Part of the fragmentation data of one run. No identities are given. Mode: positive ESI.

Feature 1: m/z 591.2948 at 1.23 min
peak_mz	RA
84.0768	0.03
110.0718	0.20
115.0820	0.03
120.0817	0.03
129.1014	0.09
140.0750	0.04
178.1353	0.14
185.0939	0.04
187.1083	0.04
223.1566	0.15
224.1597	0.02
235.0944	0.07
239.1513	0.06
244.1301	0.06
251.1509	0.10
259.1089	0.03
292.1363	0.03
332.1462	0.36
333.1455	0.09
361.1967	0.05
368.1917	0.03
379.2056	0.03
468.2331	0.03
474.2524	0.06
474.7437	0.06
507.3084	0.03
518.2685	0.05
591.2964	1.00

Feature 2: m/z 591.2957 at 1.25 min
peak_mz	RA
84.0472	0.03
84.0789	0.03
110.0721	0.09
129.1027	0.07
138.0675	0.04
148.0605	0.04
157.0958	0.05
178.1333	0.13
185.0934	0.03
223.1572	0.12
235.0967	0.06
244.1340	0.08
251.1505	0.08
332.1477	0.47
333.1515	0.04
344.1783	0.03
361.1969	0.03
424.7219	0.05
425.2196	0.03
425.7236	0.04
474.2557	0.07
517.7654	0.06
518.2687	0.03
518.7719	0.03
582.2868	0.03
587.8071	0.03
588.2844	0.03
591.2953	1.00

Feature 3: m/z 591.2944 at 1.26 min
peak_mz	RA
110.0719	0.14
129.1026	0.03
148.0592	0.03
157.0967	0.02
178.1343	0.14
179.1352	0.03
187.1076	0.02
203.1000	0.02
217.1212	0.03
223.1576	0.11
235.0919	0.05
239.1496	0.03
240.1338	0.03
244.1296	0.04
251.1520	0.09
332.1471	0.37
333.1504	0.05
344.1764	0.03
424.7206	0.03
425.7228	0.03
460.2539	0.03
474.2516	0.08
474.7524	0.05
517.7670	0.08
518.2632	0.03
582.2859	0.04
588.3109	0.03
591.2953	1.00

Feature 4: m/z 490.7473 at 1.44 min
peak_mz	RA
110.0725	0.10
116.0714	0.11
129.1028	0.11
176.1177	0.04
229.1557	0.03
244.1289	0.04
245.1298	0.03
289.1598	0.03
360.6888	1.00
361.1905	0.39
361.6922	0.09

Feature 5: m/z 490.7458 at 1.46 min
peak_mz	RA
110.0720	0.10
116.0716	0.14
129.1016	0.05
229.1568	0.04
244.1313	0.04
360.6882	1.00
361.1903	0.40
361.6917	0.10
488.2464	0.04

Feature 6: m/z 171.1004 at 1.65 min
peak_mz	RA
83.0818	0.04
84.9620	0.12
89.9479	0.05
114.0950	0.04
116.0709	0.04
138.0491	0.05
142.0844	0.04
146.0999	0.04
150.0150	0.04
171.0992	1.00

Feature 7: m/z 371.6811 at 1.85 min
peak_mz	RA
85.0303	0.15
86.0972	0.11
91.0536	0.16
103.0560	0.16
104.0648	0.16
112.0857	0.28
120.0800	0.18
125.0480	0.33
130.0492	0.15
136.0764	1.00
167.0813	0.16
178.0869	0.18
181.0954	0.14
183.1178	0.13
188.1111	0.14
195.1145	0.14
230.1354	0.17
239.1045	0.23
247.1329	0.11
252.1375	0.20
274.1099	0.28
292.1771	0.27
301.0324	0.17
320.1680	0.12
329.0256	0.52
334.1313	0.30
352.1392	0.47
353.1438	0.14

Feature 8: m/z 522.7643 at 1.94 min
peak_mz	RA
84.0798	0.18
86.0970	0.60
116.0732	0.14
129.1048	0.29
131.1207	0.14
136.0788	0.37
148.0612	0.30
157.1363	0.18
180.0808	0.14
185.0918	0.35
235.0891	0.27
242.1514	0.24
244.1693	0.59
253.1334	0.14
259.1255	0.14
273.0578	0.14
299.1367	0.15
332.1464	1.00
341.2153	0.55
356.6844	0.16
358.0705	0.18
366.1663	0.15
391.7233	0.18
399.2165	0.14
472.2368	0.22
481.1847	0.14
513.7469	0.17
521.2238	0.16

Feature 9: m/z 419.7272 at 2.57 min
peak_mz	RA
86.0973	0.05
120.0812	0.08
127.0869	0.06
133.0618	0.06
155.0823	0.20
183.1497	0.12
213.0883	0.14
217.1345	0.21
230.1146	1.00
231.1178	0.09
240.1711	0.04
245.1296	0.12
252.1350	0.09
337.2248	0.33
338.2279	0.07
365.2193	0.28
366.2216	0.05
399.2039	0.13

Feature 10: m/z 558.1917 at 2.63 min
peak_mz	RA
171.1084	0.04
199.0959	0.04
263.0751	0.28
264.0792	0.04
360.1041	1.00
361.1068	0.21

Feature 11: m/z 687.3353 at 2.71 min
peak_mz	RA
86.0981	0.08
120.0822	0.16
167.0829	0.13
171.0773	0.07
183.1505	0.07
185.0933	0.07
189.0889	0.11
207.1155	0.06
212.1042	0.13
217.0829	0.15
218.0931	0.48
219.0977	0.07
229.1566	1.00
230.1595	0.11
288.1214	0.09
309.1472	0.08
331.1780	0.37
332.1801	0.10
359.1717	0.10
440.2528	0.30
441.2535	0.08
534.2197	0.08
535.2632	0.08
569.3109	0.13
587.8200	0.18
588.3171	0.09
684.3748	0.58
685.3755	0.46

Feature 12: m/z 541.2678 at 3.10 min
peak_mz	RA
86.0952	0.05
116.0706	0.30
120.0803	0.08
121.0408	0.06
132.1013	0.06
136.0790	0.08
152.0760	0.10
152.1092	0.07
153.0704	0.07
154.1231	0.19
180.1029	0.63
181.1034	0.09
182.1150	0.13
195.1506	0.20
211.1475	0.06
215.1389	0.16
223.1456	0.59
229.1557	0.25
244.1281	0.10
251.1394	1.00
252.1459	0.12
255.1120	0.06
279.1346	0.84
280.1292	0.13
282.1522	0.07
376.1924	0.16
399.2070	0.06
541.2664	0.20

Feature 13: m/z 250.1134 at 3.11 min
peak_mz	RA
107.0717	0.04
134.0484	0.16
135.0509	0.04
152.0578	0.04
182.0504	1.00
194.0477	0.10
250.1127	0.83

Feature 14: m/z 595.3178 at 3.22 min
peak_mz	RA
86.0978	0.05
199.0915	0.04
213.0861	0.06
230.1146	1.00
231.1176	0.10
253.1386	0.07
281.1328	0.52
282.1352	0.10
329.1825	0.04

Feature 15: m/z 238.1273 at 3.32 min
peak_mz	RA
82.0654	0.11
105.0651	0.12
109.1003	0.13
113.0601	0.11
115.0760	0.15
124.9500	0.09
152.1043	0.10
158.0266	0.14
166.0654	0.06
178.0745	0.13
179.0599	0.08
179.1753	0.07
192.1111	0.08
193.0948	0.06
194.1642	0.14
204.1498	0.09
207.0652	0.10
208.0824	0.13
219.0193	0.18
219.1930	0.14
223.0952	0.09
238.1257	1.00

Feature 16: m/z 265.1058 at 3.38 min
peak_mz	RA
83.9743	0.03
84.9594	0.07
96.0451	0.05
110.0729	0.04
112.0861	0.03
136.0912	0.04
140.0505	0.03
151.1056	0.05
173.1646	0.04
187.0728	0.07
195.0342	0.07
202.1176	0.10
202.9791	0.03
203.1261	0.07
204.1059	0.14
208.9240	0.06
210.1074	0.04
220.1400	0.06
221.0954	0.03
225.0410	0.09
236.1259	0.08
243.0626	0.08
247.0611	0.04
250.9679	0.04
265.1038	1.00

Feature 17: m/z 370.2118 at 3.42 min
peak_mz	RA
86.0995	0.16
110.0945	0.08
124.1027	0.10
142.0202	0.09
147.0723	0.09
153.1125	0.09
160.0475	0.44
168.0732	0.08
178.0612	0.36
183.1524	0.12
188.0444	0.08
205.0647	0.09
206.0543	0.27
208.1366	0.11
211.1432	0.16
213.1320	0.10
226.1265	0.10
229.1519	0.40
240.1158	0.08
273.1342	1.00
274.1418	0.32
297.1740	0.10
301.1310	0.80
306.1505	0.08
325.0917	0.09
355.2360	0.11
358.1020	0.09
368.1779	0.08

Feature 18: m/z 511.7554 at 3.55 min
peak_mz	RA
85.0376	0.04
95.0868	0.05
107.0863	0.04
110.9729	0.04
119.0881	0.04
120.0831	0.04
121.1009	0.04
123.1160	0.04
124.9927	0.07
137.0630	0.05
143.0027	0.06
159.1195	0.04
170.9987	0.06
175.1291	0.04
185.0109	0.05
198.0321	0.05
219.0196	0.09
261.0322	0.10
279.0358	0.10
280.0644	0.10
481.0902	0.06
482.2519	0.05
491.2480	0.20
492.2515	0.09
500.2488	1.00
500.7495	0.56
501.2435	0.15
502.2426	0.06

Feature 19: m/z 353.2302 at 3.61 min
peak_mz	RA
86.0591	0.33
101.0252	0.26
133.1116	0.27
140.0751	0.27
145.1003	1.00
154.0686	0.34
174.9915	0.35
193.0840	0.24
193.1346	0.23
205.1158	0.23
208.0372	0.27
209.0844	0.24
209.1294	0.45
210.0737	0.30
227.0903	0.85
227.1508	0.32
230.1522	0.27
237.0662	0.55
237.0992	0.25
238.0701	0.26
243.1719	0.30
246.1087	0.43
255.0775	0.37
281.0869	0.34
295.1825	0.26
310.1309	0.24
319.0249	0.37
351.2207	0.44

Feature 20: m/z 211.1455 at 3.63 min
peak_mz	RA
86.0926	0.02
98.0495	0.04
141.0626	0.05
166.1191	0.05
168.9100	0.04
171.0883	0.04
172.9554	0.03
183.1511	0.08
185.1663	0.06
190.0975	0.06
193.1349	0.04
197.0736	0.04
211.1432	1.00

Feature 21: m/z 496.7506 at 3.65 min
peak_mz	RA
85.0300	0.13
121.0593	0.08
121.1080	0.08
147.0670	0.07
163.1474	0.08
170.9969	0.12
187.0626	0.06
187.1512	0.06
190.9888	0.06
207.1752	0.08
231.0196	0.07
236.8895	0.06
249.0348	0.16
256.0522	0.08
268.0540	0.06
287.0543	0.07
305.0217	0.10
315.0440	0.06
383.0422	0.07
403.2089	0.10
412.7227	0.14
450.5144	0.06
451.1076	0.06
476.2365	0.24
476.7237	0.11
485.2414	1.00
485.7463	0.47
486.2455	0.20

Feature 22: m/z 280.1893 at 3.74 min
peak_mz	RA
84.9634	0.06
136.0633	0.07
152.0691	0.06
169.0860	0.06
239.7613	0.08
247.1156	0.05
262.1318	0.05
280.1918	1.00

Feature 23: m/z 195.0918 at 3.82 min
peak_mz	RA
135.0427	1.00
135.1177	0.21
137.0755	0.44
141.1373	0.52
149.1110	0.37
169.1367	0.40
170.9395	0.31

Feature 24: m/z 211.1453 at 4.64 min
peak_mz	RA
82.9815	0.07
86.0978	0.28
87.1015	0.10
98.0641	0.14
110.9787	0.10
114.0957	0.09
135.9230	0.10
138.1180	0.07
138.1333	0.09
154.0800	0.10
157.0292	0.10
179.0524	0.06
183.1517	0.08
184.1326	0.06
185.0706	0.07
192.9982	0.06
211.1433	1.00

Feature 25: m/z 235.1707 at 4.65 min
peak_mz	RA
91.0532	0.09
98.9856	0.08
120.0793	0.09
130.0654	0.10
153.9438	0.08
174.9962	0.09
179.1083	0.07
184.0588	0.09
189.0595	0.09
193.0565	0.05
195.0000	0.10
195.0258	0.10
205.1228	0.14
213.1245	0.07
217.0982	0.08
235.1702	1.00

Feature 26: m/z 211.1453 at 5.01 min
peak_mz	RA
86.0982	0.12
98.0583	0.10
109.0271	0.05
114.0887	0.04
117.9691	0.05
125.9881	0.05
133.0094	0.05
137.0671	0.05
138.0928	0.08
138.1288	0.04
143.9984	0.05
146.9984	0.08
149.0291	0.05
154.0785	0.11
154.1057	0.04
155.1560	0.06
156.9750	0.05
168.1339	0.06
171.1150	0.05
183.1475	0.13
194.1203	0.08
200.0217	0.05
201.0413	0.06
211.1420	1.00

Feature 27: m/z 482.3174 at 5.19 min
peak_mz	RA
244.0882	0.10
283.2653	1.00
284.2648	0.15
402.3654	0.04
482.3164	0.39

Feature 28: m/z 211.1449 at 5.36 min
peak_mz	RA
80.9473	0.07
86.0991	0.16
90.9076	0.11
98.0459	0.07
98.0616	0.05
123.1200	0.09
131.0724	0.04
138.1266	0.09
146.0907	0.08
151.0464	0.06
152.0431	0.06
154.0752	0.05
155.0762	0.06
155.1607	0.04
161.1200	0.12
171.0362	0.08
183.1520	0.06
207.0170	0.05
211.1486	1.00

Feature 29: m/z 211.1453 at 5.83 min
peak_mz	RA
86.0966	0.15
98.0608	0.06
114.1012	0.08
115.9547	0.08
135.9666	0.07
137.0440	0.07
154.0740	0.07
183.1455	0.11
211.1475	1.00

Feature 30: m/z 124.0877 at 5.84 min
peak_mz	RA
75.9344	0.03
84.9612	0.07
97.0361	0.07
99.9482	0.09
124.0856	1.00

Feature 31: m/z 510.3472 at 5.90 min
peak_mz	RA
164.1274	0.05
278.1461	0.03
311.2957	1.00
312.2987	0.22
313.3073	0.03
430.3925	0.05
510.3478	0.40

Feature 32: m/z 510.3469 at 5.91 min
peak_mz	RA
81.0701	0.03
102.0930	0.05
125.0823	0.03
164.1296	0.04
171.1397	0.04
184.1543	0.03
217.9046	0.03
244.0826	0.06
273.0438	0.04
282.0045	0.03
302.8352	0.03
310.8815	0.04
311.2963	1.00
312.3003	0.11
313.2934	0.04
314.9526	0.04
397.0347	0.04
400.7728	0.03
430.3985	0.11
445.1437	0.03
445.8243	0.04
450.1540	0.04
503.0326	0.03
507.2651	0.04
510.3516	0.42

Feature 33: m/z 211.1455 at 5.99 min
peak_mz	RA
86.0990	0.13
98.0616	0.09
109.1026	0.07
138.1220	0.07
155.1483	0.06
167.1263	0.06
182.9567	0.07
183.1409	0.04
185.1497	0.04
209.1232	0.09
211.1471	1.00

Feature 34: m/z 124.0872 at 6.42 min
peak_mz	RA
84.9577	0.07
101.9488	0.09
106.0757	0.09
124.0847	1.00

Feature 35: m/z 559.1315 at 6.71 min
peak_mz	RA
93.0606	0.02
192.0057	0.02
207.0368	0.04
209.0119	0.02
210.8874	0.02
224.9367	0.02
225.0496	0.05
227.0401	0.02
244.0237	0.02
268.0014	0.03
281.0463	0.02
284.0208	0.02
285.0209	0.02
287.0206	0.04
297.0808	0.03
301.0545	0.04
301.2182	0.04
347.0963	0.03
355.0705	0.03
356.0591	0.02
357.0737	0.08
358.0713	0.03
371.0985	0.03
373.1008	0.08
396.2822	0.02
499.2581	0.02
518.3126	0.02
559.1296	1.00

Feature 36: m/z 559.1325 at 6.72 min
peak_mz	RA
184.8883	0.07
200.0300	0.07
214.1085	0.09
216.0022	0.05
223.0643	0.09
230.8466	0.04
235.0152	0.06
239.8163	0.06
281.0554	0.10
299.0852	0.05
301.2327	0.11
302.1101	0.04
317.1068	0.10
332.0734	0.05
357.0758	0.06
373.1039	0.10
374.1019	0.03
375.0839	0.08
385.1162	0.05
420.9356	0.08
429.9564	0.05
452.0840	0.06
521.3588	0.08
559.1252	1.00

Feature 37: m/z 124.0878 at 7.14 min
peak_mz	RA
83.0610	0.05
84.0661	0.03
101.9480	0.05
124.0893	1.00

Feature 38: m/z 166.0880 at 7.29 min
peak_mz	RA
84.9566	0.09
100.0415	0.04
110.0659	0.14
120.0837	1.00
121.0836	0.04
122.1131	0.07
123.0608	0.08
123.1218	0.10
124.0818	0.21
125.0841	0.04
133.9793	0.07

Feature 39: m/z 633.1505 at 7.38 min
peak_mz	RA
191.0145	0.07
204.8715	0.05
210.0160	0.07
223.0649	0.04
243.1672	0.04
282.7949	0.04
284.0320	0.05
285.0187	0.06
286.0172	0.06
310.9873	0.07
331.9573	0.04
356.0512	0.04
357.0687	0.06
362.7654	0.04
373.0706	0.06
373.1045	0.08
379.2062	0.05
381.1642	0.04
407.2142	0.04
420.9259	0.04
431.1101	0.07
448.7268	0.07
481.6788	0.04
493.8615	0.05
544.2394	0.04
611.8356	0.04
631.3363	0.04
633.1478	1.00

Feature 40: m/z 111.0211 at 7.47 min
peak_mz	RA
78.9995	0.22
79.9975	0.10
83.9951	0.05
88.0051	0.87
89.0031	0.19
90.0023	0.04
93.0579	0.03
97.0108	1.00
98.0041	0.14
98.9978	0.04
100.0125	0.11
102.9550	0.04
106.0141	0.26
109.0196	0.12
111.0196	0.07

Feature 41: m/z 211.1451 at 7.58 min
peak_mz	RA
86.1008	0.11
98.0573	0.10
105.0331	0.14
138.1304	0.13
150.1062	0.10
153.0741	0.10
154.0766	0.23
164.0846	0.19
184.1514	0.07
194.1176	0.09
211.1474	1.00

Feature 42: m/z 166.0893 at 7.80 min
peak_mz	RA
80.9477	0.10
101.9498	0.08
107.0606	0.05
120.0811	1.00
121.0887	0.12
123.0447	0.12
124.0896	0.14
148.0865	0.20
149.0735	0.09
149.9622	0.06
150.0550	0.11

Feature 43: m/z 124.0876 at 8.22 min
peak_mz	RA
83.0627	0.02
124.0878	1.00

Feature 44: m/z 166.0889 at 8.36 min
peak_mz	RA
83.0577	0.03
84.0576	0.03
103.0574	0.06
120.0813	1.00
121.0865	0.13
123.0899	0.07
124.0875	0.07
125.9669	0.04
139.0956	0.04
148.0864	0.03
149.0655	0.04
166.0876	0.24

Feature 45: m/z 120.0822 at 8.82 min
peak_mz	RA
91.0626	0.13
93.0708	0.04
95.0592	0.11
103.0602	0.12
120.0817	1.00

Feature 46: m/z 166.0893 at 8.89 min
peak_mz	RA
77.0380	0.06
93.0731	0.05
105.0695	0.05
107.0479	0.07
120.0813	1.00
121.0668	0.04
121.0856	0.05
123.0908	0.05
124.0865	0.22
125.0937	0.06
131.0413	0.05
136.1034	0.04
140.0810	0.05
147.0737	0.03
149.0726	0.05

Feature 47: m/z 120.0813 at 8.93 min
peak_mz	RA
103.0553	0.17
104.0577	0.11
105.0666	0.13
120.0795	1.00

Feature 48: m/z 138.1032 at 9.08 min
peak_mz	RA
96.0467	0.09
109.0761	0.16
122.0801	0.19
138.1047	1.00

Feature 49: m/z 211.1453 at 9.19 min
peak_mz	RA
79.0548	0.05
82.9457	0.04
86.0977	0.10
98.0615	0.10
106.0678	0.07
152.0909	0.06
154.0741	0.07
155.0669	0.04
155.1533	0.05
164.1510	0.05
166.9583	0.06
167.1175	0.08
168.1835	0.05
170.1965	0.09
178.0948	0.04
183.1477	0.05
192.1514	0.05
209.1398	0.06
211.1471	1.00

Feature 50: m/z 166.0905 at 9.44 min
peak_mz	RA
82.0518	0.05
83.0594	0.12
94.0665	0.06
107.0616	0.05
108.0752	0.08
115.9660	0.05
118.9658	0.04
120.0807	1.00
121.0854	0.17
121.9370	0.06
122.0837	0.04
124.0855	0.37
125.0807	0.08
125.1065	0.07
131.0426	0.09
137.1009	0.07
140.1236	0.05
148.0829	0.10
149.0713	0.08
166.0911	0.27

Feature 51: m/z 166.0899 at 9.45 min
peak_mz	RA
91.0520	0.04
102.0472	0.04
108.0556	0.04
120.0819	1.00
121.0842	0.18
124.0877	0.38
125.0840	0.11
133.0775	0.06
137.0482	0.04
148.0886	0.15
149.0565	0.04
149.0778	0.05

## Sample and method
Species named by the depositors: Homo sapiens
Acquired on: maXis
Sample: setting: anaerobic; medium: tryptic soy broth; material: culture supernatant; strain: Clostridium perfringens WAL-14572; method: C18 reverse phase, positive ESI, maXis Impact HD; extract: SPE, 100% methanol elution
Project: HMP cultures full set
